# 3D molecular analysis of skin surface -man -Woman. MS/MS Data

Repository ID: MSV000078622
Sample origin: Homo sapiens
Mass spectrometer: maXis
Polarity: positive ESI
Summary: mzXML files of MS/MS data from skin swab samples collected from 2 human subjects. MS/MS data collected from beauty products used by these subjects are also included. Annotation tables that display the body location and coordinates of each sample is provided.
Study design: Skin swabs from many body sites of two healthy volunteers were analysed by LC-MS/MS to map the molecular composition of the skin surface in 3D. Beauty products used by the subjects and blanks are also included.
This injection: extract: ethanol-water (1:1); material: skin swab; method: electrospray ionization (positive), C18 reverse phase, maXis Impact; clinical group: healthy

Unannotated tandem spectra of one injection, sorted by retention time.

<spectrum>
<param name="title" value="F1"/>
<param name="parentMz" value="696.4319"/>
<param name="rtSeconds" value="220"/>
<Mz>115.1454 133.0877 154.0406 177.1122 187.1245 223.0941 225.1143 257.0828 277.0835 284.0779 285.2398 305.1313 307.1544 310.1906 313.1139 325.1167 325.1992 326.8488 331.1013 348.2043 351.1744 365.1254 379.1389 413.2473 534.6519 580.1860 643.2185 696.4286</Mz>
<height>366 366 357 390 487 398 325 382 349 341 341 495 999 333 382 325 341 325 463 471 439 333 414 317 390 357 414 747</height>
</spectrum>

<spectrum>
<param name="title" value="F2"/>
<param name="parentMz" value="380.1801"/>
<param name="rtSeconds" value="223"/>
<Mz>108.0935 149.0610 150.0683 166.0952 171.0931 177.1174 183.0682 191.0436 210.0698 212.1027 231.0930 244.1433 248.1376 249.1426 259.0523 259.0779 260.3160 273.1878 284.1047 319.2008 335.1954 353.2137 361.2224 362.2304 362.7287 363.2035 378.1203 380.1778</Mz>
<height>167 164 171 181 167 174 156 146 146 153 164 153 999 203 153 160 171 164 153 217 156 149 153 217 156 146 171 160</height>
</spectrum>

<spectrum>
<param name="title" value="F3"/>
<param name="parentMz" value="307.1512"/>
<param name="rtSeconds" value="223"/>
<Mz>89.8677 102.9781 107.0799 109.0683 123.0528 129.0207 153.0689 154.9262 159.1186 164.0316 164.8535 201.0107 222.0934 224.2818 245.0990 249.9022 261.1516 263.1205 281.8347 286.8117 288.8377 289.1456 290.2873 291.1560 301.1261 305.1171 305.1980 307.1525</Mz>
<height>110 120 170 128 135 166 142 145 117 163 159 181 156 163 152 113 142 145 188 184 174 290 128 156 135 152 117 999</height>
</spectrum>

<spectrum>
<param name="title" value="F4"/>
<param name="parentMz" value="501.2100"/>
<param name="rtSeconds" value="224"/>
<Mz>111.0770 133.1014 153.0836 167.0662 181.0486 207.1061 213.1329 217.1059 226.1994 232.1986 247.0534 259.0970 261.0325 294.1658 307.1621 310.1833 325.2062 343.1824 355.0976 367.2199 367.7006 433.0799 445.4647 447.2014 481.1619 498.2861 499.1930 501.2086</Mz>
<height>213 133 126 140 150 168 189 185 157 140 140 129 129 230 143 129 178 150 133 150 203 168 154 154 157 175 311 999</height>
</spectrum>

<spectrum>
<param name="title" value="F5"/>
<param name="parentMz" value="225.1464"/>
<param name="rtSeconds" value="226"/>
<Mz>97.0001 99.0416 125.0969 127.1039 135.0858 137.0958 137.1362 145.9317 151.1101 165.1167 168.0400 168.1226 169.0271 171.1113 173.1307 189.1473 191.1123 192.1455 198.1370 207.1388 208.0237 208.1443 209.1214 209.1547 209.2254 223.0584 223.1261 225.1497</Mz>
<height>472 315 346 315 252 417 456 370 315 385 299 315 260 63 433 283 205 268 417 999 252 252 393 496 212 275 480 378</height>
</spectrum>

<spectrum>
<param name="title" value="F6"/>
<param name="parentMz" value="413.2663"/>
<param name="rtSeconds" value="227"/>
<Mz>116.0826 146.8732 165.0912 167.1125 177.1214 183.0977 195.0728 199.1300 220.8936 227.9149 229.1064 233.1793 235.1681 241.1396 253.1375 274.1854 283.1693 283.2162 295.1566 301.1398 316.7624 321.1166 345.1542 377.2730 395.2736 397.2467 399.1800 413.2637</Mz>
<height>179 183 138 141 215 131 147 163 179 157 138 147 154 144 154 166 150 135 154 141 131 173 135 135 234 173 138 999</height>
</spectrum>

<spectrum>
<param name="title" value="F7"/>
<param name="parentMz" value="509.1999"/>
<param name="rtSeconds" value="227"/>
<Mz>101.0582 133.0830 133.9869 137.0662 153.0516 155.0847 159.1135 160.0539 169.0529 181.0503 182.0554 199.0598 200.0663 201.1291 207.1262 219.0928 249.1413 277.1065 291.1219 308.1606 331.1337 342.8949 343.1109 357.3177 376.1836 380.1935 447.1340 506.2840</Mz>
<height>206 202 215 237 210 259 184 184 232 999 202 197 219 202 250 210 206 215 228 184 197 245 197 202 232 228 188 188</height>
</spectrum>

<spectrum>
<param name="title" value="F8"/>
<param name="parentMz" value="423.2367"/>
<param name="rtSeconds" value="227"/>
<Mz>79.9446 181.0567 183.0762 196.0804 221.1262 223.1148 225.1081 266.0308 285.1758 309.1256 326.1796 335.1333 369.7339 391.1848 395.2064 401.2514 406.2344 409.2156 414.7623 415.2757 417.2368 417.7411 418.2380 420.1758 421.1025 421.1820 421.2387 423.2426</Mz>
<height>223 257 272 232 208 213 218 232 302 218 237 252 228 213 218 237 252 267 648 223 999 509 208 223 228 599 381 524</height>
</spectrum>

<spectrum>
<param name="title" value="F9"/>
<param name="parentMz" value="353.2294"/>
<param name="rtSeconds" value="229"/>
<Mz>121.0342 133.0829 145.1032 154.9582 157.0963 172.9751 175.1125 199.0820 220.0807 220.8195 239.2356 245.1236 249.1316 255.9698 287.7390 291.0707 293.1355 294.1758 311.0320 311.1092 312.9092 313.2226 333.1792 335.2112 341.1094 350.7115 351.1837 353.2300</Mz>
<height>95 99 84 78 66 72 93 97 78 85 74 80 70 78 89 68 82 103 66 87 97 78 72 140 106 116 372 999</height>
</spectrum>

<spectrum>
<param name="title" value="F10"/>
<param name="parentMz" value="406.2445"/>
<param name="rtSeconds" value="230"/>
<Mz>176.9874 179.0748 199.1298 214.1858 221.1331 223.1295 225.1109 269.1398 278.0646 279.1410 289.1384 291.1930 295.0811 315.1755 333.0521 348.0923 355.2135 357.1180 357.1593 362.2133 369.2361 387.6573 392.2953 395.0833 403.1631 403.7067 404.2108 404.2668</Mz>
<height>628 922 615 577 615 474 487 538 525 525 577 922 538 512 512 487 487 628 679 577 589 500 525 577 525 999 538 730</height>
</spectrum>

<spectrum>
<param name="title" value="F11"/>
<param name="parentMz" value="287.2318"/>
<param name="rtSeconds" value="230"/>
<Mz>96.9961 129.0476 133.0760 142.0150 145.1272 153.0662 155.0747 155.1119 169.1149 179.0029 182.0837 183.0330 184.1701 185.1745 185.1987 196.0858 209.0554 211.1498 225.1766 233.0879 235.1649 237.0518 239.1340 253.0803 270.1334 280.0495 281.0764 285.2864</Mz>
<height>431 328 440 440 392 280 424 536 112 304 144 360 999 248 328 256 360 360 352 360 168 352 272 304 384 368 360 264</height>
</spectrum>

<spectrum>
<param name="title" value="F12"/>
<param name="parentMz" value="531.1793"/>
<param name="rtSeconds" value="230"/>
<Mz>108.1161 125.0589 129.0589 133.0852 140.0485 146.0950 155.0648 155.1193 167.0815 181.0677 182.0457 183.0626 185.0855 186.0856 225.1527 227.0591 231.0988 267.1550 312.0296 316.0930 324.2483 344.1119 347.1498 367.3302 415.2128 453.2739 455.1360 531.1799</Mz>
<height>314 276 264 377 276 333 270 258 295 327 251 276 283 251 339 302 251 251 295 251 264 276 289 264 308 320 283 999</height>
</spectrum>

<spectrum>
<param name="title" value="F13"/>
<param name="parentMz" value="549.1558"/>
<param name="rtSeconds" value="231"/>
<Mz>93.0654 129.0770 182.0541 212.0502 221.1390 256.1418 260.0973 279.1310 289.1486 337.1143 343.1194 351.1253 353.1122 353.2132 355.2210 387.1324 393.1196 413.2765 418.0892 425.2291 427.0616 462.2846 483.7276 484.2311 533.2574 547.2048 547.3075 549.1592</Mz>
<height>180 218 173 154 146 158 188 165 143 143 195 199 188 146 146 158 161 176 184 158 173 150 158 146 150 176 176 999</height>
</spectrum>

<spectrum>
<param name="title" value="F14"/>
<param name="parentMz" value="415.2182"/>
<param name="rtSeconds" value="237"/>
<Mz>98.0379 111.0854 125.8371 133.0945 167.0688 182.1376 205.0918 205.1325 228.9739 233.0061 233.0777 257.1529 269.1140 269.1794 284.2791 295.2251 319.7557 340.0777 359.2693 361.2034 377.2770 381.2344 399.3839 410.1029 410.9013 413.2108 413.2607 415.2237</Mz>
<height>119 85 105 90 112 112 90 298 90 96 999 92 90 107 105 92 116 146 107 90 99 87 110 112 99 159 443 121</height>
</spectrum>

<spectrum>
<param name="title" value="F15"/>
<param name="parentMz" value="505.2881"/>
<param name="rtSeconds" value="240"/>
<Mz>105.0730 165.0963 177.1147 207.0946 233.0759 241.7297 248.0461 249.1507 251.1244 253.1344 283.1358 335.1806 346.8461 369.2938 383.1837 414.7550 418.2523 458.2457 461.2501 469.2480 487.3682 489.1978 493.6762 494.2940 495.2961 499.9402 502.8011 503.2595</Mz>
<height>799 783 766 716 749 749 716 682 783 716 716 732 982 682 799 699 833 916 816 783 749 716 966 699 883 999 833 982</height>
</spectrum>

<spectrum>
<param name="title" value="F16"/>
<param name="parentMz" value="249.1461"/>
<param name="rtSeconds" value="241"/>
<Mz>103.0508 119.0825 124.0838 133.0302 135.0788 149.1372 153.0934 157.1014 205.1173 206.1333 208.9346 209.0785 212.0330 223.1415 230.1046 231.2048 231.2321 241.2255 247.1430 249.1484</Mz>
<height>213 70 109 96 239 104 126 169 195 191 152 178 26 213 156 113 239 187 78 999</height>
</spectrum>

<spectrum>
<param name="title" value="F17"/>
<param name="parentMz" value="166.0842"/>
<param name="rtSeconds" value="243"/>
<Mz>86.0764 92.0315 94.9295 120.0444 122.8718 125.9844 129.0726 131.0929 131.1453 138.0568 139.0563 140.0650 140.1569 141.0868 149.1095 157.1413 162.1937 166.0866</Mz>
<height>213 142 258 164 169 133 182 124 75 404 178 253 151 169 218 218 289 999</height>
</spectrum>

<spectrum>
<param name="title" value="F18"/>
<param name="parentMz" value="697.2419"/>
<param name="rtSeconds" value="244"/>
<Mz>118.0012 147.1146 151.0445 157.1139 166.9813 184.0605 213.1358 268.0898 285.1086 307.1517 325.0914 351.0623 351.2041 360.1790 366.0500 373.1902 414.2689 423.1227 435.2532 565.0028 635.3327 641.3519 643.6878 651.5741 679.7385 694.2618 694.3353 697.2500</Mz>
<height>230 261 287 220 261 230 271 220 246 215 225 266 225 241 241 230 215 215 266 251 241 266 225 348 261 236 287 999</height>
</spectrum>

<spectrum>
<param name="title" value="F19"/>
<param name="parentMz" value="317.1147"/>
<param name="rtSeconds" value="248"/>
<Mz>91.0527 98.9762 117.9926 119.0869 137.0942 142.9941 163.1152 167.0636 174.9915 182.9901 183.0278 185.7900 192.0545 205.1416 224.0881 231.0143 233.1277 241.9805 242.0858 251.0992 257.1018 257.2487 269.1336 281.1768 291.0371 299.1848 315.1528 317.1161</Mz>
<height>110 238 118 104 104 128 104 91 131 88 112 147 85 128 77 123 88 110 123 83 85 75 102 99 77 91 85 999</height>
</spectrum>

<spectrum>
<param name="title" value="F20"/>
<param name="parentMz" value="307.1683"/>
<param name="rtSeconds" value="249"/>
<Mz>107.0481 131.0483 133.0614 145.0986 161.1007 171.0802 172.0918 187.1070 188.1278 201.0756 207.0547 213.1418 223.1299 225.0844 228.0383 229.1547 230.1078 242.1602 245.1147 272.1363 273.1829 273.8891 277.1863 285.7712 304.8610 305.1391 305.1669 307.1693</Mz>
<height>585 672 620 792 620 809 638 603 999 689 775 792 827 723 551 706 982 655 655 861 723 741 913 741 655 758 620 638</height>
</spectrum>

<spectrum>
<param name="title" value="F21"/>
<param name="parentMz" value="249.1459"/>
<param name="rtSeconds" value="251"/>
<Mz>110.1226 129.0343 153.0025 178.9899 182.0894 195.0424 207.0777 215.1602 219.0960 221.1394 228.1045 229.0162 247.1347 247.1756 249.1471</Mz>
<height>79 238 225 271 232 245 324 251 298 311 40 232 298 119 999</height>
</spectrum>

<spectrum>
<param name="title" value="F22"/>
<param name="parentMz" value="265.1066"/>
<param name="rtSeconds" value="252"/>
<Mz>103.0508 105.0383 109.1036 115.0535 117.0648 118.0704 128.0571 137.0616 156.0803 173.0618 175.0653 185.1368 190.0518 190.0723 203.0639 205.0882 205.1383 205.9221 206.1478 217.0867 221.1393 226.1606 231.1293 234.0768 247.0691 247.1004 249.1162 251.0930</Mz>
<height>376 360 368 312 320 312 312 344 296 999 352 320 304 296 296 408 392 256 328 328 296 328 456 384 312 248 320 320</height>
</spectrum>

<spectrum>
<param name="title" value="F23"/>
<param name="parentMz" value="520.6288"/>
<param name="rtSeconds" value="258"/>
<Mz>109.1036 124.0749 136.9824 188.0949 211.0835 221.1407 253.1534 263.8247 279.8467 287.1724 294.8422 309.8540 327.1869 358.1421 366.2176 375.7360 409.1360 428.9809 437.1237 503.2754 507.4939 513.3305 514.2932 517.9993 518.3100 518.6046 518.9689</Mz>
<height>408 416 458 441 400 366 400 500 491 391 383 433 416 391 483 391 366 516 500 366 425 566 383 741 500 483 999</height>
</spectrum>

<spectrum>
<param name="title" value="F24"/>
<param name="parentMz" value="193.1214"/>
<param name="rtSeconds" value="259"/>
<Mz>82.1016 83.9568 108.9372 133.1082 134.1021 146.1023 149.9452 167.1407 173.1323 193.1190</Mz>
<height>367 440 339 486 321 293 458 431 275 999</height>
</spectrum>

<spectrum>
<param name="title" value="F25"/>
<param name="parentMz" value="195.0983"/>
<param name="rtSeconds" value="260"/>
<Mz>99.9886 123.1080 124.0372 124.1170 133.1016 134.1090 135.0528 151.1056 162.0467 163.0338 170.1493 171.0097 172.9569 173.0354 177.1160 177.9713 193.0847 193.1151 195.0994</Mz>
<height>143 167 179 111 131 155 299 167 171 147 422 195 159 36 195 72 334 155 999</height>
</spectrum>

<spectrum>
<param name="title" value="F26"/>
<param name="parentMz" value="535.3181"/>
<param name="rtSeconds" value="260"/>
<Mz>107.0860 155.0946 168.1071 173.1140 177.1094 177.1862 181.1638 209.1534 222.1466 235.1070 243.1512 265.1615 276.1484 313.0855 321.1736 338.1569 342.2318 406.2544 441.1860 452.2028 477.2058 494.8842 528.2644 532.9407 533.2770 533.3181 533.5888 535.3189</Mz>
<height>229 273 229 234 259 234 229 239 229 253 278 263 253 224 234 268 249 293 234 219 224 253 253 224 457 313 313 999</height>
</spectrum>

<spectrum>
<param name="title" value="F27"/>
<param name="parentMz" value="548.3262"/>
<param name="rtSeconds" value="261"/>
<Mz>148.0793 193.0902 210.1476 211.0661 221.1451 227.1643 249.1538 265.1668 284.0106 287.1858 305.8623 307.8624 336.8735 351.8794 352.2267 379.2200 419.1483 448.2331 458.0539 485.9543 504.2840 505.9391 540.2853 540.9888 545.6314 545.9675 546.2966 548.3336</Mz>
<height>473 508 473 552 456 421 438 999 464 938 482 596 473 456 526 482 517 605 447 535 500 535 517 552 456 456 517 561</height>
</spectrum>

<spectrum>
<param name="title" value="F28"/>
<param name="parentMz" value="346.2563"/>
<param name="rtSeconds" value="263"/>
<Mz>92.0564 123.0815 137.0942 152.0339 163.0745 175.1469 180.9281 183.1031 191.1040 207.1389 231.1807 239.0512 239.1681 261.1096 273.2141 275.1948 275.9118 289.1725 311.2233 311.9385 312.2444 313.2361 314.2170 316.1782 327.2049 328.2498 341.1097 346.2592</Mz>
<height>352 431 345 374 395 345 345 323 338 323 331 316 402 323 302 302 338 345 848 395 388 323 367 295 288 309 359 999</height>
</spectrum>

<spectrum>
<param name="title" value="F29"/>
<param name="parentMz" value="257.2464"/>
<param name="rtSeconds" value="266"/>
<Mz>127.1092 163.1557 166.0847 174.0815 193.1509 207.1403 207.9288 217.0734 219.1398 223.1324 225.1229 238.1440 238.1901 242.0917 244.0932 255.0059 257.2454</Mz>
<height>512 361 277 84 395 420 84 487 520 403 176 126 252 420 470 252 999</height>
</spectrum>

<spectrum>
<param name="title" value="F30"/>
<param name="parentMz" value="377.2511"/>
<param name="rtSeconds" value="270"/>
<Mz>154.0652 179.0829 193.0680 201.1375 217.1205 219.1046 225.1618 231.9984 233.1124 240.0307 241.1112 244.0748 248.1275 267.1942 268.1255 282.1019 283.1425 295.1976 323.0776 334.2047 344.2081 344.6588 359.2415 361.2108 361.2372 363.2450 375.1738 375.2155</Mz>
<height>549 562 612 549 637 637 562 999 637 500 599 612 525 749 649 699 537 512 462 537 487 537 925 475 549 512 562 462</height>
</spectrum>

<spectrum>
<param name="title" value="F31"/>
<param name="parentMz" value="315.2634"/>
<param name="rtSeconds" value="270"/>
<Mz>91.0547 105.0526 115.9648 147.1098 149.0641 155.1394 165.0631 172.0891 173.1272 175.1996 178.9765 207.1549 209.8651 211.0923 211.9810 212.2019 213.2008 214.2065 219.0664 242.0920 243.0933 272.0902 272.2708 277.0967 286.0976 303.3788 313.2407 313.2724</Mz>
<height>126 143 140 123 123 131 163 106 128 111 137 100 108 128 126 999 148 120 100 157 120 160 97 103 114 120 106 148</height>
</spectrum>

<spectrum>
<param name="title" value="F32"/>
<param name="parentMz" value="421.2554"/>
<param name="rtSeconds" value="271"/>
<Mz>105.0689 109.0683 150.0282 157.0940 180.1073 183.0682 210.9737 217.0884 218.1365 229.1306 261.1098 279.1414 293.2109 306.1411 307.0541 328.1057 335.1963 337.1451 341.2496 343.1715 364.0840 369.1258 372.9135 379.1194 399.0499 402.2330 419.2395 421.2596</Mz>
<height>191 186 178 182 280 231 173 186 209 200 186 195 191 209 186 195 182 213 195 249 204 218 249 195 178 222 342 999</height>
</spectrum>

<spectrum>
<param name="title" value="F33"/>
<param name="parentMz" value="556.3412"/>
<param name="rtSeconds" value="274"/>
<Mz>102.0652 199.1258 221.1334 223.1625 235.8063 242.0921 243.1554 280.1799 315.1917 356.2089 375.1924 408.4803 452.7620 481.2146 483.9473 505.9977 520.4758 537.2736 547.3318 550.3181 551.0301 553.3409 553.5745 553.8135 554.0665 554.3367 554.5690 554.8173</Mz>
<height>518 490 814 444 638 527 509 555 490 462 509 527 518 583 647 555 509 518 537 537 500 999 500 611 537 583 481 453</height>
</spectrum>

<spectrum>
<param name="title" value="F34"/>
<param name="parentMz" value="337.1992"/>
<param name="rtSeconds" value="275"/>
<Mz>105.0339 107.0284 135.0211 137.0942 152.8104 165.0222 167.1022 173.0931 199.1581 204.0982 205.1203 206.1135 219.0311 223.0852 227.1134 244.9930 257.0476 266.0374 271.1619 293.0575 297.1090 305.1806 317.1523 317.2090 326.1474 333.2087 335.1870 337.2001</Mz>
<height>191 259 277 195 100 123 86 145 182 136 132 168 250 154 177 114 145 195 127 68 177 164 77 100 50 132 164 999</height>
</spectrum>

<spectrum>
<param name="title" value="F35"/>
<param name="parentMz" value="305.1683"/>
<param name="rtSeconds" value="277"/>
<Mz>107.0716 121.0168 135.0811 199.1131 222.0695 229.0882 233.0850 245.0708 252.1726 263.2010 264.1318 282.0685 284.0508 287.2027 288.2222 289.1488 289.1996 293.0710 295.1087 295.1463 303.1602 305.1706</Mz>
<height>540 704 589 540 98 868 852 671 442 737 508 344 704 213 802 180 589 999 671 295 786 540</height>
</spectrum>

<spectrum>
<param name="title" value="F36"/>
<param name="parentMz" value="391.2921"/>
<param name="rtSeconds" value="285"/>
<Mz>109.0744 125.8415 139.0399 149.0226 150.0233 152.0388 152.0805 167.0373 181.0781 195.1228 253.1470 275.1628 275.9878 279.1591 280.1730 282.1688 293.2074 294.1966 311.1692 330.1384 332.0905 355.2026 356.2124 357.2256 371.2011 375.2500 389.1129 389.2432</Mz>
<height>348 413 304 999 550 355 311 333 326 304 261 326 391 463 463 348 362 326 420 333 326 311 268 275 290 268 333 290</height>
</spectrum>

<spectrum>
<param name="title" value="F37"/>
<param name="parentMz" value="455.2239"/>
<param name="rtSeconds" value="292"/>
<Mz>107.0695 107.0880 111.0497 123.1146 126.0335 140.0980 163.1100 166.0848 195.1311 225.1678 227.2063 267.1279 268.1222 269.1498 309.0871 326.8916 341.1501 349.1852 394.0675 401.1836 413.2713 437.3199 441.2696 452.1816 453.1889 453.2343 453.2814 455.2256</Mz>
<height>47 47 61 48 54 49 48 46 43 50 51 52 44 46 59 47 52 51 45 47 64 48 47 44 46 109 153 999</height>
</spectrum>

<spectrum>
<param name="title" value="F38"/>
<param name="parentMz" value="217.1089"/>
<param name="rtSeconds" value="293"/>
<Mz>109.1035 114.9681 161.9581 163.1355 177.0898 178.0881 195.0894 199.1412 200.0804 211.0777 213.1125 215.0806 215.2067 217.1051</Mz>
<height>281 311 287 245 999 102 161 299 36 161 233 257 221 759</height>
</spectrum>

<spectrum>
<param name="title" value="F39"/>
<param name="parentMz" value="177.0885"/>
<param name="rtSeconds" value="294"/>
<Mz>100.9961 105.0035 123.9994 125.0477 133.0737 133.0989 139.0092 145.0312 148.0864 154.0280 158.0012 158.1211 168.9104 175.0676 177.0871</Mz>
<height>358 339 321 101 174 321 348 376 330 513 816 394 412 284 999</height>
</spectrum>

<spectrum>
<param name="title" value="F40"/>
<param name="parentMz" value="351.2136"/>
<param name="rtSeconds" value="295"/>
<Mz>91.0165 129.0385 157.0912 161.9300 163.0946 171.1032 178.0454 178.1596 188.0291 195.1225 202.0076 205.1598 209.0696 229.1903 251.1303 261.0835 261.1768 263.1232 270.1561 326.1287 333.1899 333.2335 335.2566 348.6753 349.1661 349.1994 349.2542 351.2128</Mz>
<height>94 162 100 125 140 91 125 137 150 144 122 137 128 144 112 119 125 87 100 87 112 128 115 169 125 269 156 999</height>
</spectrum>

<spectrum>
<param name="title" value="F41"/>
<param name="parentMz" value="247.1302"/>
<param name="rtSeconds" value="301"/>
<Mz>135.0534 155.0897 193.0930 205.1402 207.0746 210.1592 211.1327 214.1016 222.8741 245.1363 247.1300</Mz>
<height>203 207 225 50 243 162 27 225 112 153 999</height>
</spectrum>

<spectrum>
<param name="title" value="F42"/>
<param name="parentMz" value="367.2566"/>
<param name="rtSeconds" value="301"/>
<Mz>118.0617 121.0716 128.0076 135.1182 169.1202 171.0332 177.0485 184.8228 207.0603 223.1327 231.2170 234.9851 265.8880 294.2068 297.9088 299.1812 306.7751 333.6557 345.2023 348.2004 351.1369 351.2227 363.7118 365.0035 365.1368 365.1820 365.2374 367.2562</Mz>
<height>132 198 135 153 128 125 111 114 149 149 108 135 125 128 156 118 149 135 128 153 121 135 128 139 381 135 177 999</height>
</spectrum>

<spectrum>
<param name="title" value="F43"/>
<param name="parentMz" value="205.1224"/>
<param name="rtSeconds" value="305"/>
<Mz>93.9007 130.9813 142.8965 149.0667 161.1006 163.1050 165.9490 166.0900 166.9993 181.8368 187.0155 203.0389 203.1183</Mz>
<height>832 148 888 999 647 814 388 869 777 111 907 777 666</height>
</spectrum>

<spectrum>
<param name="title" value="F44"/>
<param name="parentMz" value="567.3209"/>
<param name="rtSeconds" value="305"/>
<Mz>207.1033 214.1103 219.1076 231.1262 239.1004 275.1123 301.8483 313.1031 320.1793 327.2733 333.1469 379.1309 388.0693 398.1278 423.1840 425.2156 452.0844 455.4041 500.2874 516.2748 528.2783 533.3499 564.1798 564.2921 564.3541 564.9743 565.3094 565.3672</Mz>
<height>224 240 255 250 235 260 306 224 265 219 250 214 250 224 235 260 290 219 265 219 250 235 229 336 214 270 418 999</height>
</spectrum>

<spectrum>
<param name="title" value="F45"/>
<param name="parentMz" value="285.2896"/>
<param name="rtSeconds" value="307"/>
<Mz>112.9898 121.0693 129.0477 177.0934 181.1583 191.1745 191.9578 193.0541 204.9719 209.0842 219.1723 225.1110 229.2659 240.2317 241.1389 241.2314 242.2342 247.2269 249.1505 257.1143 265.2002 266.2514 282.1419 283.1491</Mz>
<height>396 490 405 320 424 509 57 236 57 396 264 377 556 999 57 367 349 434 386 528 481 301 462 245</height>
</spectrum>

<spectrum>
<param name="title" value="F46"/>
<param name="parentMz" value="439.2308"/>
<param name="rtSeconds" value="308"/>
<Mz>121.0649 121.1000 155.1095 159.1160 173.1244 184.0739 221.0740 229.0701 237.1531 239.1373 245.0770 247.1878 253.0931 277.0501 293.2107 319.0974 337.1731 350.2496 357.2987 373.0823 387.1640 396.1247 419.2803 421.2289 423.2696 436.2708 437.2483 439.2294</Mz>
<height>268 210 195 189 184 200 242 231 221 210 279 205 205 205 189 221 300 189 195 195 210 231 200 205 200 216 342 999</height>
</spectrum>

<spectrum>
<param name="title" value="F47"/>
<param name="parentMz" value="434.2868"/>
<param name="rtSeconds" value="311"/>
<Mz>149.0230 164.0902 197.0235 217.1469 227.1242 233.0759 243.1581 251.1811 273.1811 282.0919 305.9702 329.1699 335.0057 358.2249 365.9623 367.2198 371.1090 388.2143 391.1808 392.2089 399.2531 406.8364 415.2578 418.5007 418.7654 432.2443 432.2828 432.7817</Mz>
<height>621 573 524 585 646 670 634 743 621 524 573 512 561 585 512 621 573 548 999 621 561 707 670 609 548 768 585 682</height>
</spectrum>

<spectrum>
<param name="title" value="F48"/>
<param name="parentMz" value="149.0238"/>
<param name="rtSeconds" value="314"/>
<Mz>107.0675 123.9664 129.0568 147.0929 149.0224</Mz>
<height>83 352 282 83 999</height>
</spectrum>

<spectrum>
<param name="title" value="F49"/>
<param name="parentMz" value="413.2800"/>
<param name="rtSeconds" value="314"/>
<Mz>103.0549 122.0987 125.0613 125.1036 136.0174 149.0255 158.0709 171.0749 180.1072 192.1180 199.0542 201.0360 211.1357 245.1364 280.1565 305.1389 309.8260 310.1660 317.3047 376.2687 379.2512 395.2483 396.4697 397.2231 397.2548 411.2385 411.2661 411.3130</Mz>
<height>688 459 720 671 786 786 606 786 999 540 737 754 573 508 491 557 852 475 622 639 540 557 459 491 655 622 557 459</height>
</spectrum>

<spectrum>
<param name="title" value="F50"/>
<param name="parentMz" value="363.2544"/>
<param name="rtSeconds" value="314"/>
<Mz>185.2099 186.8795 199.0233 204.0811 214.0318 246.1408 253.1313 256.2600 267.1260 269.1336 275.1586 277.1464 306.1236 314.2419 316.1606 318.1562 322.9705 323.7113 344.9547 347.1428 347.2281 358.9148 359.2429 361.0446 361.1694 361.2090 361.2318 361.2715</Mz>
<height>247 398 559 451 440 719 408 344 494 537 505 354 644 354 494 344 419 580 473 569 365 398 365 269 408 806 623 999</height>
</spectrum>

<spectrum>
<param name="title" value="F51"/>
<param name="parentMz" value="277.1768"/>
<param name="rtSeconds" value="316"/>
<Mz>95.0847 107.0860 131.0884 135.1158 149.0230 160.0891 191.0352 202.9935 209.9976 210.0870 229.1093 237.0796 246.2125 250.9352 256.1197 257.2262 258.2519 259.7189 261.1193 261.1450 262.2558 275.0990 275.1320 275.1684 275.2344 277.1749</Mz>
<height>533 466 613 533 386 559 653 666 453 466 200 399 586 386 732 666 653 346 346 519 373 160 413 573 519 999</height>
</spectrum>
